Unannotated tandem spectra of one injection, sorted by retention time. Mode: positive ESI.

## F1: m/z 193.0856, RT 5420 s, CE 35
m/e	Intensity
164.9898	100.0
163.0360	57.6
135.0083	29.2
107.0137	6.3
133.0095	2.4
148.0340	2.2

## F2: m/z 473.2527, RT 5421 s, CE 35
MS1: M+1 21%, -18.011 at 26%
m/e	Intensity
403.2944	100.0
437.2956	68.4
329.3052	62.1
455.2607	58.3
421.3941	33.5
419.2855	18.0
454.3601	17.1
391.2085	15.2
311.2127	13.4
441.3816	11.4
301.2666	9.1
193.2083	8.2
426.8910	7.6
393.3285	6.9

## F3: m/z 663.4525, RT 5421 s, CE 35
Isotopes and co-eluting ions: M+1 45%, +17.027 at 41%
m/e	Intensity
607.4881	100.0
551.4504	50.1
645.0942	21.8
495.2775	7.3
645.8697	6.4
603.5374	5.2
646.8403	4.3
605.4681	3.8
459.3519	3.5
617.2399	3.5
590.7249	3.3
523.5541	3.3
363.3683	3.2
604.7186	3.1

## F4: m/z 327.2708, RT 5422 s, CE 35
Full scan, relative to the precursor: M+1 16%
m/e	Intensity
310.2567	100.0
309.2908	59.8
129.0209	7.8
213.1176	6.5
249.2864	6.1
281.2307	5.8
292.2790	5.6
143.0659	4.9
300.2974	4.8
111.0750	4.8
226.9966	4.6
282.2492	4.5
155.0424	4.2
228.0644	4.1

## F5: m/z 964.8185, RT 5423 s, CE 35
m/e	Intensity
928.3174	100.0
946.2852	96.4
902.9495	93.2
920.0278	80.0
748.3929	75.9
500.2605	70.2
946.8958	67.7
936.1337	66.2
948.7766	63.1
871.9848	61.9
717.8903	61.0
919.0110	57.5
932.9761	55.7
573.8823	53.7

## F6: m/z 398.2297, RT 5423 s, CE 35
m/e	Intensity
380.3328	100.0
352.2708	30.4
362.3964	24.0
338.2747	23.5
381.2480	22.7
327.2097	14.4
369.3289	12.5
170.8351	12.5
356.1841	12.1
210.1418	11.1
370.2897	9.8
374.9552	8.6
280.1161	8.4
355.1790	8.1

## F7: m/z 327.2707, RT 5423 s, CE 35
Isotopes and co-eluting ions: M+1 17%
m/e	Intensity
310.3019	100.0
309.2379	86.3
250.1694	10.6
249.1491	8.5
227.0848	7.6
213.2036	6.4
129.0383	6.3
143.0348	5.6
292.2445	5.3
299.3575	4.4
300.2704	4.2
281.2390	4.1
169.0780	4.0
291.2313	3.9

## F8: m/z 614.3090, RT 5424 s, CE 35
m/e	Intensity
514.5693	100.0
596.5526	87.9
286.3598	70.4
595.6573	49.2
553.6021	28.4
284.1671	25.5
567.6290	21.6
555.5239	21.0
417.6578	21.0
569.5466	19.4
578.0059	19.0
409.3953	17.9
568.3052	15.7
584.7629	14.7

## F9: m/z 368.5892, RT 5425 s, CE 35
m/e	Intensity
350.2444	100.0
351.3310	63.0
327.0857	42.1
337.3018	20.0
332.3154	13.0
309.2796	12.5
322.0600	12.3
323.2563	12.2
336.3584	9.9
307.3021	9.4
311.1727	8.7
237.2493	8.5
325.2994	8.1
195.0293	8.1

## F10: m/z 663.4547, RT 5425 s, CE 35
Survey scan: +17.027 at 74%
m/e	Intensity
607.4514	100.0
551.4633	54.1
645.6100	19.5
644.8654	6.5
495.5043	6.5
603.3080	6.4
587.0894	5.9
575.5527	4.8
355.2197	3.4
475.4037	2.9
593.3708	2.8
591.6390	2.5
536.3653	2.5
601.4037	2.4

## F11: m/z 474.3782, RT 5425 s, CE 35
m/e	Intensity
456.4436	100.0
404.3874	14.0
236.1357	10.2
438.3476	8.8
330.2141	7.5
422.4934	3.9
420.3524	3.2
421.8321	2.7

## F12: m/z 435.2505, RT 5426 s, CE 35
m/e	Intensity
267.0879	100.0
417.4565	36.5
241.1732	25.4
337.1866	17.7
249.1964	10.9
407.2642	10.8
316.3177	10.8
323.1838	9.1
143.9683	9.0
307.3174	8.9
399.2913	8.7
405.4048	7.8
377.3980	7.2
336.2167	5.9

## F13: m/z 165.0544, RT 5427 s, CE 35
m/e	Intensity
107.0280	100.0
136.9854	74.5
78.9250	68.5
135.0487	64.7
147.0356	35.0
109.0784	17.0
123.0849	15.3
77.0003	15.2
122.0917	12.6
81.0351	11.5
133.1264	11.1
95.0750	9.7
150.0555	9.0
69.0684	8.6

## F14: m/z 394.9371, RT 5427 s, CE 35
m/e	Intensity
376.2788	100.0
366.2566	86.9
377.2686	68.9
288.3170	63.6
348.2981	51.1
349.3185	22.0
367.4150	20.0
337.2904	15.1
289.2520	14.9
260.2398	12.7
246.2941	11.8
335.4098	11.5
240.1822	11.3
350.2736	11.2

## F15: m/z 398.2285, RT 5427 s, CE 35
m/e	Intensity
380.2915	100.0
379.3062	38.5
352.2413	28.0
369.2829	15.6
281.1889	15.3
268.3331	11.5
269.2169	10.8
388.9012	10.7
325.1871	8.6
340.2231	8.5
298.8119	7.8
303.2924	7.5
354.3561	7.5
257.1698	7.1

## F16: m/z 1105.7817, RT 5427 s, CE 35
m/e	Intensity
907.4272	100.0
1087.9991	79.1
725.4221	45.7
959.7628	44.3
1023.0297	38.3
947.0613	37.7
493.3690	32.7
1060.7769	30.2
1089.1118	26.6
1075.4443	26.5
584.4810	25.6
1076.0959	23.8
751.2928	22.0
960.9148	21.3

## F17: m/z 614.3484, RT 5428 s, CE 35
m/e	Intensity
514.6171	100.0
596.4263	45.8
595.5001	34.7
286.2064	29.6
284.2397	21.9
525.2060	12.5
550.6098	12.1
586.6091	11.8
555.4398	10.8
531.4224	10.7
530.5720	10.0
579.4442	9.5
446.3774	9.2
484.2537	8.9

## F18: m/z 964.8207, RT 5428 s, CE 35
m/e	Intensity
946.5706	100.0
714.6440	15.9
947.5461	14.6
823.2102	14.3
738.6649	13.7
932.2813	13.7
576.4473	12.9
860.2883	12.7
949.9684	11.4
758.5424	11.2
712.4288	10.3
449.3267	9.9
634.1203	9.4
750.6248	9.0

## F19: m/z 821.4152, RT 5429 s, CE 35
m/e	Intensity
627.5174	100.0
803.0413	86.8
803.6454	54.3
653.3676	13.6
526.3796	13.2
785.3776	12.4
509.2927	11.0
621.2988	10.9
495.4337	9.5
674.4733	9.1
421.4454	9.0
482.5388	8.9
493.5266	8.4
477.5693	8.2

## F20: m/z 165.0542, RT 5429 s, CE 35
m/e	Intensity
106.9794	100.0
78.9466	61.6
134.9370	60.2
137.1011	45.5
146.9682	31.7
123.1127	23.0
109.0883	12.2
121.9818	11.2
81.0153	8.6
77.0139	8.5
150.0040	7.1
67.0260	6.7
133.1551	6.0
95.0034	5.9

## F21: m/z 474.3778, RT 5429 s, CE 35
m/e	Intensity
456.4376	100.0
404.3089	23.2
438.3128	13.5
422.3547	10.6
236.1715	10.3
330.2168	9.6
420.3743	4.1
329.3258	3.4
312.2992	2.9
392.2906	2.5

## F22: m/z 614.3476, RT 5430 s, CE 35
m/e	Intensity
514.5444	100.0
596.6155	47.7
286.2061	42.1
595.6675	27.6
597.6675	13.9
577.6125	11.9
581.9404	10.7
567.7050	10.4
242.0740	10.3
584.0118	10.0
578.4484	9.9
466.6683	9.7
282.2770	9.5
539.4868	9.2

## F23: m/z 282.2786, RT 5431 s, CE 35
m/e	Intensity
265.2139	100.0
247.2286	91.8
163.1530	8.9
149.0918	7.6
264.2873	7.5
135.1424	7.1
236.2335	7.0
177.1482	6.9
184.2100	6.4
191.1823	6.3
95.0659	5.4
111.1175	4.7
198.2010	4.6
212.2339	4.3

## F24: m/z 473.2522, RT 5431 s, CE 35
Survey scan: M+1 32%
m/e	Intensity
456.4520	100.0
404.4151	23.7
403.3367	14.7
438.2636	14.2
236.1653	13.5
330.2089	13.4
422.3340	12.7
329.2252	10.8
455.4390	9.7
420.3080	8.1
437.3286	7.2
421.3058	5.3
311.3170	2.2
419.3490	2.2

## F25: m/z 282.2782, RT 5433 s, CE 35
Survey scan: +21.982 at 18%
m/e	Intensity
265.1626	100.0
247.2711	85.6
236.1735	10.1
149.1506	9.8
163.0458	7.8
135.0712	7.4
184.1964	6.6
212.2706	5.9
97.0340	5.4
109.1307	5.0
153.0412	5.0
95.1058	4.9
125.1299	4.7
137.0925	4.6

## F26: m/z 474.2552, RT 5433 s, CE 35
m/e	Intensity
456.4596	100.0
404.4078	24.3
403.1706	22.0
437.2899	19.3
438.3086	16.5
329.2079	15.9
236.1803	13.9
421.3018	11.7
330.2321	11.4
422.2623	11.2
455.2398	10.2
419.2716	4.3
420.3373	4.2
311.1650	4.0

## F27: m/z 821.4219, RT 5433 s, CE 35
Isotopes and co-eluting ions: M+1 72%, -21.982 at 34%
m/e	Intensity
803.3642	100.0
627.3747	84.2
785.4918	29.4
802.6558	9.5
639.3448	8.3
509.3458	8.0
481.1283	7.9
482.4738	5.3
768.4430	5.1
673.1921	4.8
789.6719	4.7
493.4682	4.4
526.3909	4.3
747.4357	4.1

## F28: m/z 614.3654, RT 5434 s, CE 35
m/e	Intensity
514.4935	100.0
596.5281	71.1
286.3060	34.8
595.4584	31.7
568.1204	28.2
577.5613	16.7
515.4680	12.7
584.6389	11.5
587.0453	10.5
539.3099	10.4
598.3521	10.2
477.4401	10.1
567.0140	9.9
605.4323	9.8

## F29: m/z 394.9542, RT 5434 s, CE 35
m/e	Intensity
366.3266	100.0
376.3246	88.4
288.2399	72.2
377.3222	71.1
348.3414	46.7
349.3305	25.0
270.2499	24.2
367.3867	20.8
289.2564	15.7
353.3249	14.1
246.2183	13.8
335.2419	12.8
337.2972	12.5
240.1355	12.5

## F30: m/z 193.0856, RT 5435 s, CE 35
m/e	Intensity
165.9966	100.0
164.0341	61.1
165.0214	47.2
136.0042	26.1
163.1069	26.1
134.9871	13.5
108.0595	4.8
107.0267	4.4
149.0540	2.6
134.1071	2.3

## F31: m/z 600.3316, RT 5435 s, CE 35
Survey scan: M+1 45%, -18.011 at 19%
m/e	Intensity
262.1215	100.0
582.4031	12.4
581.3846	9.0
185.0579	4.7
244.0725	4.7
539.3677	2.9
564.6800	2.5
541.6776	2.4

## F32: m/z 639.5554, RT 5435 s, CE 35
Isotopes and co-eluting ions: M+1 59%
m/e	Intensity
621.5037	100.0
389.3525	61.5
406.8698	41.8
620.7124	22.7
386.8800	17.9
371.3208	17.3
579.4383	13.9
611.7867	12.9
447.3038	11.5
592.9442	11.5
369.3823	10.7
595.5449	9.2
409.4735	7.7
609.2414	7.6

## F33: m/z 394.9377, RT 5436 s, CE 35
m/e	Intensity
376.3146	100.0
366.2906	87.5
377.3062	55.8
288.2865	46.5
348.3142	41.5
349.2518	27.9
352.3456	16.7
270.2466	15.0
367.3201	13.2
243.2878	12.2
337.2477	12.1
289.2803	11.3
350.3167	11.3
335.2826	10.8

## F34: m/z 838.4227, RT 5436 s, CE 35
m/e	Intensity
709.4116	100.0
677.6162	66.8
763.5587	33.8
531.4481	27.8
691.5590	22.1
499.4693	20.7
820.6285	14.3
498.5090	14.1
819.7946	13.4
497.3812	12.7
794.7229	7.9
806.0461	6.6
606.4579	5.2
777.5497	4.9

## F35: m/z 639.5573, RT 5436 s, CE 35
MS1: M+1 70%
m/e	Intensity
621.6031	100.0
389.3855	54.5
407.1606	47.0
620.9145	43.6
387.1046	23.8
388.7762	21.5
611.6713	18.7
371.1551	15.6
447.3597	13.2
435.1674	11.9
452.5016	11.4
622.6136	10.6
595.3249	10.5
219.1254	9.4

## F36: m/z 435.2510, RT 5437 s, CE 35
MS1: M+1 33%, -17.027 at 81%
m/e	Intensity
267.1764	100.0
241.1705	27.6
417.3091	25.7
144.0602	9.8
407.4507	9.4
249.1399	8.2
337.3277	8.0
316.3019	7.4
405.3674	6.8
323.2663	6.7
416.3509	6.2
307.0966	6.1
377.3996	6.0
279.1948	5.2

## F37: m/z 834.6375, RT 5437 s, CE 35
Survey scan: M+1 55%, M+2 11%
m/e	Intensity
497.4655	100.0
496.4789	63.5
498.4260	22.7
420.4184	8.5
419.3508	5.3
818.5995	2.5
421.4318	2.4

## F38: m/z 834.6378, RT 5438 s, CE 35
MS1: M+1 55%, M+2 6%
m/e	Intensity
496.4651	100.0
419.4565	11.3

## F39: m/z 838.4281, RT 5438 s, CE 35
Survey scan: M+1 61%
m/e	Intensity
709.4566	100.0
677.5084	73.8
763.5446	33.3
531.4389	32.9
691.4598	27.2
499.5782	13.0
820.4661	13.0
498.5145	11.7
794.4854	7.1
777.5790	6.2
497.5353	5.8
806.5137	5.7
819.7239	5.4
489.5273	3.5

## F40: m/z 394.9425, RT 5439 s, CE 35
m/e	Intensity
377.2906	100.0
376.3203	89.6
366.3626	86.7
348.2867	65.8
288.2425	49.6
349.3355	41.7
337.1581	31.0
134.0858	19.2
335.3670	14.9
270.3335	14.8
353.3010	14.8
257.2340	14.7
321.1806	12.6
243.1935	12.2

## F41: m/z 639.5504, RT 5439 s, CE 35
m/e	Intensity
621.3816	100.0
389.4777	49.4
406.7354	39.6
371.3084	18.2
579.3256	17.7
387.2874	14.8
611.6101	12.5
407.3683	11.0
622.4576	10.6
565.0165	9.9
369.1439	9.2
447.2258	7.4
337.2344	6.6
410.4241	6.3

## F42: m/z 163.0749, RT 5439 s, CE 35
m/e	Intensity
106.9174	100.0
134.9852	67.4
132.9692	7.2
102.9557	7.1
105.0422	7.0
117.0883	6.6
130.9481	5.1
145.0756	3.8
120.9313	3.8
95.0611	2.0

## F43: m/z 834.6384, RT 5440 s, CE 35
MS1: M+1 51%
m/e	Intensity
496.4479	100.0
419.4151	10.9

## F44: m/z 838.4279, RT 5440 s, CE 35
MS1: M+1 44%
m/e	Intensity
709.4355	100.0
677.5560	66.3
710.4768	35.5
763.5133	26.8
678.6557	26.2
531.4752	25.1
691.5697	19.9
532.5186	12.2
820.6062	11.6
764.6086	10.2
794.5197	7.3
692.4864	6.3
806.5613	6.0
777.6011	4.7

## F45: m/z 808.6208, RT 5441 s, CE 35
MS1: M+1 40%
m/e	Intensity
496.4179	100.0
790.3757	44.7
419.4395	14.1
661.4373	9.0
715.5256	6.0
501.4926	3.5
558.4692	3.5
483.3625	3.3
612.5989	3.1
643.4662	3.0
733.6122	2.6
628.4899	2.6
687.4656	2.5
478.4247	2.5

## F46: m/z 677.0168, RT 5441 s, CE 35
m/e	Intensity
658.4666	100.0
659.5488	99.9
548.5607	36.3
615.5833	35.7
573.7989	34.5
646.2728	30.9
619.6915	26.4
614.6378	24.4
641.6227	21.3
640.7130	21.1
504.6918	20.9
486.4163	19.0
271.1435	18.5
331.3066	17.0

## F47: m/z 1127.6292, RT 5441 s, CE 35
m/e	Intensity
1109.1097	100.0
903.8392	61.1
916.2845	61.0
757.2842	49.8
885.6874	48.0
1095.8617	46.9
891.0712	45.8
773.4089	42.3
597.5602	41.6
1041.7009	40.8
402.8599	40.0
634.0409	35.9
993.9791	35.2
1067.5912	33.3

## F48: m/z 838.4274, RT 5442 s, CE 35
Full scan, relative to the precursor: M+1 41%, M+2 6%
m/e	Intensity
709.4391	100.0
677.5291	69.9
763.5374	33.1
531.4590	32.3
710.5022	29.0
678.5353	25.0
691.5406	22.4
820.5679	13.9
532.5572	11.3
692.5502	10.0
764.5563	9.6
806.5681	6.0
777.6711	5.1
606.4141	4.5

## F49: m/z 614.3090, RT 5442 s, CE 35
m/e	Intensity
595.4680	100.0
596.5222	92.2
568.1911	38.5
514.5704	35.3
483.3019	24.9
555.2721	21.5
597.4333	20.7
582.1243	18.2
530.5657	17.3
569.2940	14.6
283.2957	13.4
242.3038	13.3
253.3186	13.2
367.3552	13.0

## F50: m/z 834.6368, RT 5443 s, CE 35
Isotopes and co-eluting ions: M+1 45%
m/e	Intensity
496.4450	100.0
497.4688	29.3
419.3316	9.7
420.3760	2.9

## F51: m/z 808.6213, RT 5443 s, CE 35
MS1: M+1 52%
m/e	Intensity
496.4637	100.0
790.3937	61.6
661.4182	14.4
419.4185	14.3
715.5823	7.0
643.3395	5.5
478.4845	5.5
748.6614	5.2
308.2115	5.0
733.3497	4.8
679.4605	4.7
558.4565	4.7
705.7570	4.0
687.5483	3.9

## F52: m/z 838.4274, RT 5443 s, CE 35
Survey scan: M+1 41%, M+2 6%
m/e	Intensity
710.4035	100.0
678.5163	70.3
711.5288	42.7
764.5394	30.5
679.6530	29.7
709.5455	27.1
532.4382	25.8
692.5566	21.1
531.5201	17.1
821.5419	15.9
765.5852	14.7
677.5240	10.9
778.5612	10.5
693.5710	9.9

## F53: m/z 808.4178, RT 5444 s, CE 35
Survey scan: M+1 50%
m/e	Intensity
496.5309	100.0
790.4749	33.7
419.4128	15.7
501.4460	7.2
789.6418	6.9
661.6851	5.0
733.2218	4.9
558.5393	4.8
643.3293	4.8
307.9772	4.3
772.8762	3.9
715.6047	3.7
478.4045	3.5
661.0275	3.4

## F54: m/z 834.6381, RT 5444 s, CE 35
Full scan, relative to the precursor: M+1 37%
m/e	Intensity
496.4481	100.0
497.5424	29.8
419.3710	9.5
420.4713	3.3

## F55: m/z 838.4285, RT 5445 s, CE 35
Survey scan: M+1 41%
m/e	Intensity
710.4515	100.0
678.5317	54.3
711.3846	35.8
764.4090	29.5
532.5280	29.3
679.5696	24.0
692.4512	23.1
709.4235	17.4
765.5137	14.9
821.5875	13.4
531.4885	13.3
677.4852	11.6
693.5020	11.2
822.5318	9.4

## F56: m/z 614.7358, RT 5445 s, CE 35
m/e	Intensity
596.4900	100.0
597.5513	66.5
514.5578	27.6
286.2879	27.5
578.4678	25.3
567.9180	19.4
587.4314	18.4
486.5483	17.3
555.3735	17.0
515.4350	15.4
579.5462	14.6
563.2526	13.8
570.9290	12.3
569.6046	10.9

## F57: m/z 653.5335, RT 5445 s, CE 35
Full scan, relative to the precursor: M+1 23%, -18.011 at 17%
m/e	Intensity
635.6215	100.0
634.7072	13.6
521.2822	12.8
271.1036	8.2
621.3546	7.2
617.5628	5.1
519.2509	4.2
463.1954	3.6
636.5496	3.6
401.4005	3.5
577.4424	3.5
443.4680	3.1
323.3862	3.1
465.1937	2.8

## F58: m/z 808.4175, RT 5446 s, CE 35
m/e	Intensity
496.5061	100.0
790.4203	52.0
419.4719	17.3
715.5351	10.6
661.5036	7.2
308.2338	5.2
643.2761	4.8
733.4531	3.6
612.2080	2.9
762.4366	2.8
566.2903	2.6
540.5432	2.4
791.4881	2.3
478.2122	2.2

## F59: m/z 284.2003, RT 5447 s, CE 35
m/e	Intensity
157.0588	100.0
256.1958	50.7
156.0880	34.5
266.2749	27.8
129.9515	23.4
248.2348	12.5
186.1255	12.4
200.0880	11.4
267.2578	10.7
158.1232	8.8
254.1940	8.8
199.0908	7.9
168.1247	6.4
249.2524	6.0

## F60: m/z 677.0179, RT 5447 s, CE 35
m/e	Intensity
659.5056	100.0
658.5814	97.7
646.3735	29.0
573.5158	27.3
614.4445	24.4
632.5438	22.7
640.5835	21.7
648.4404	20.9
547.6234	20.3
243.0434	19.5
561.2567	19.4
572.0994	18.5
619.5976	18.4
331.2982	16.6

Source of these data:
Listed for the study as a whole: Petroselinum crispum, blank sample
MS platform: LTQ-FT (Thermo Fisher Scientific)
Sample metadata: organism: Petroselinum crispum; cultivar: Paramount; treatment: cultivation shelf grown
Study: LC-MS analysis of parsley
Accession: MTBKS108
